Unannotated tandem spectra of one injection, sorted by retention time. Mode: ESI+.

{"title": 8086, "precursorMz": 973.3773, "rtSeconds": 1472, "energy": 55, "moz": [159.7993, 315.1555, 552.2161, 729.0665, 885.5774, 888.9701], "abundance": [73, 71, 87, 84, 81, 100]}

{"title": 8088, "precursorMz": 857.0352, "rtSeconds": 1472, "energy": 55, "moz": [86.0469, 432.9352, 445.2392, 539.4801], "abundance": [71, 100, 82, 86]}

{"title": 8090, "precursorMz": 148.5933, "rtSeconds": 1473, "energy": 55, "moz": [53.2383, 63.2567, 74.4815, 81.2485, 85.8965, 119.5462, 120.0968, 120.6784, 120.8208, 136.9866], "abundance": [73, 96, 86, 83, 92, 89, 97, 98, 82, 100]}

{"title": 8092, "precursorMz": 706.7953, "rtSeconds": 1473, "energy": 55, "moz": [51.9072, 79.0603, 245.8406, 395.1989], "abundance": [74, 84, 91, 100]}

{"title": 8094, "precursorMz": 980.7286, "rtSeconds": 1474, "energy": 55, "moz": [88.9712, 186.8024, 204.1268, 446.0607, 526.5682, 559.6356, 568.0698, 706.2407, 768.8049], "abundance": [81, 84, 98, 94, 91, 93, 91, 100, 98]}

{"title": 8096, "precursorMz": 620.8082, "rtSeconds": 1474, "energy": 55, "moz": [60.4132, 70.2201, 72.3184, 88.6095, 103.4479, 103.6419, 190.5051, 460.1418, 533.6536, 562.7371], "abundance": [61, 79, 63, 73, 72, 71, 89, 81, 80, 100]}

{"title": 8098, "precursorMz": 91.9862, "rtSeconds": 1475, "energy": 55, "moz": [51.9710, 53.9157, 57.3530, 77.5336, 84.0340], "abundance": [87, 75, 88, 100, 95]}

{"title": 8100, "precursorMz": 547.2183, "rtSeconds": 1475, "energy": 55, "moz": [66.9801, 319.8304, 342.9281, 394.3325, 398.3458, 437.0100, 489.0092], "abundance": [78, 81, 78, 100, 88, 92, 92]}

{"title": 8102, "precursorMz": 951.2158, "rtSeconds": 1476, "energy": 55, "moz": [85.9473, 147.8730, 202.9557, 244.0672, 317.0818, 848.5137], "abundance": [79, 80, 75, 83, 100, 83]}

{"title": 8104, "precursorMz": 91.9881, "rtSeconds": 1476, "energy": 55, "moz": [79.8167], "abundance": [100]}

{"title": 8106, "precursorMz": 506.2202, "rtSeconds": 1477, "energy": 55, "moz": [60.4468, 61.2605, 99.5365, 103.8594, 141.3934, 355.9931, 484.3742, 484.6327], "abundance": [63, 69, 77, 69, 68, 67, 82, 100]}

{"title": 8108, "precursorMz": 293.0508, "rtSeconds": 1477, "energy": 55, "moz": [51.0551, 74.0630, 125.0199, 162.0991, 203.8465, 257.0047], "abundance": [72, 70, 100, 88, 92, 88]}

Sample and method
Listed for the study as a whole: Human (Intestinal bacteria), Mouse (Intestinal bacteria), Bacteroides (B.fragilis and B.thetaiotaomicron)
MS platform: Thermo Q-Exactive HF
Study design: Stable isotope-resolved metabolomics of polyamine biosynthesis by gut microbes. Fecal microbes from healthy humans and mice, and single Bacteroides strains, were incubated anaerobically with 13C-labelled inulin. Human and mouse microbiomes are compared.
Material: microbial cells
Treatment: 13C-labelled inulin tracer
Method: Fmoc-derivatization-LC-HRMS
Time: 24 h
Title: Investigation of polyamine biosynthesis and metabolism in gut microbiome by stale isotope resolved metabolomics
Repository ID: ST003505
